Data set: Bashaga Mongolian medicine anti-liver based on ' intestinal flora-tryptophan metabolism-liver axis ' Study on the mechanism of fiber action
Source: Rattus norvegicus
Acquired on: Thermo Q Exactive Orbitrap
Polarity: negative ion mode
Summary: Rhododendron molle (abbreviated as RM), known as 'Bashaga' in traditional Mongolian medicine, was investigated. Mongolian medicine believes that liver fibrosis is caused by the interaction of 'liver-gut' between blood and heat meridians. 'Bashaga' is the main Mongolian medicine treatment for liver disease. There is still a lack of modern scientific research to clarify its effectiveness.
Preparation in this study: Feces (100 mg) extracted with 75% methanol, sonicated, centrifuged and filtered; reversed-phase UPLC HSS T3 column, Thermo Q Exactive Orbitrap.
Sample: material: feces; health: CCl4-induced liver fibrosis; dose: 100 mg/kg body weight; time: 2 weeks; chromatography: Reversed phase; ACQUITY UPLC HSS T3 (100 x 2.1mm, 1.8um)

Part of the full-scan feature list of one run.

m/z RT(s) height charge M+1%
421.081 175 4.8e4 - -
323.171 175 4.8e4 - -
239.067 175 4.5e4 - -
607.127 175 4.2e4 - -
127.039 175 4.0e4 - -
297.101 175 3.9e4 - -
184.061 177 5.0e5 - -
233.012 177 3.6e5 - -
287.089 177 3.6e5 - -
173.045 177 1.5e5 - -
242.067 177 1.1e5 - -
244.119 177 1.1e5 - -
288.055 177 1.0e5 - -
249.044 177 8.7e4 - -
211.072 177 8.2e4 - -
401.102 177 7.8e4 - -
243.051 177 7.7e4 - -
228.051 177 7.3e4 - -
221.048 177 7.2e4 - -
212.056 177 7.0e4 - -
282.110 177 5.6e4 - -
267.135 177 4.5e4 - -
175.060 177 4.4e4 - -
309.110 177 4.4e4 - -
261.098 177 4.2e4 - -
319.086 179 4.6e5 1 18
173.081 179 4.4e5 - -
270.048 179 3.6e5 - -
295.086 179 2.6e5 - -
246.098 179 2.5e5 - -
230.103 179 2.2e5 - -
301.997 179 1.4e5 - -
251.060 179 1.4e5 - -
271.094 179 1.2e5 - -
334.141 179 1.2e5 - -
752.272 179 1.0e5 - -
218.012 179 1.0e5 - -
284.060 179 1.0e5 - -
178.050 179 9.7e4 - -
247.028 179 9.3e4 - -
256.083 179 9.0e4 - -
253.075 179 8.9e4 - -
168.066 179 8.5e4 - -
277.086 179 6.8e4 - -
429.097 179 6.5e4 - -
293.115 179 6.5e4 - -
303.018 179 6.1e4 - -
242.103 179 6.0e4 - -
201.040 179 4.9e4 - -
204.033 179 4.9e4 - -
232.119 179 4.8e4 - -
219.033 179 3.4e4 - -
305.161 181 3.8e5 1 14
232.028 181 3.4e5 - -
222.040 181 3.1e5 - -
215.002 181 2.8e5 - -
231.039 181 2.4e5 - -
269.114 181 2.0e5 - -
258.098 181 1.9e5 - -
164.071 181 1.7e5 - -
281.089 181 1.5e5 - -
161.081 181 1.3e5 - -
226.072 181 1.1e5 - -
159.029 181 1.1e5 - -
231.020 181 9.1e4 - -
289.050 181 7.8e4 - -
255.054 181 7.5e4 - -
229.083 181 7.1e4 - -
374.018 181 6.4e4 - -
297.109 181 5.4e4 - -
463.086 181 4.7e4 - -
290.124 181 4.5e4 - -
375.076 181 3.8e4 - -
281.099 183 4.4e5 - -
275.114 183 3.6e5 1 13
146.081 183 2.1e5 - -
286.091 183 1.4e5 - -
171.065 183 1.4e5 - -
277.129 183 1.3e5 - -
272.023 183 1.3e5 - -
201.124 183 1.0e5 - -
299.081 183 9.9e4 - -
307.176 183 9.0e4 - -
231.135 183 8.3e4 - -
205.108 183 7.5e4 - -
213.088 183 7.2e4 - -
258.146 183 6.8e4 - -
369.131 183 6.8e4 - -
353.136 183 6.5e4 - -
341.135 183 6.0e4 - -
314.125 183 5.3e4 - -
143.034 183 5.1e4 - -
263.078 183 4.8e4 - -
331.013 183 4.5e4 - -
365.091 183 4.2e4 - -
252.916 183 3.9e4 - -
163.928 183 3.9e4 - -
375.039 183 3.7e4 - -
315.085 183 3.4e4 - -
231.087 186 4.8e5 1 14
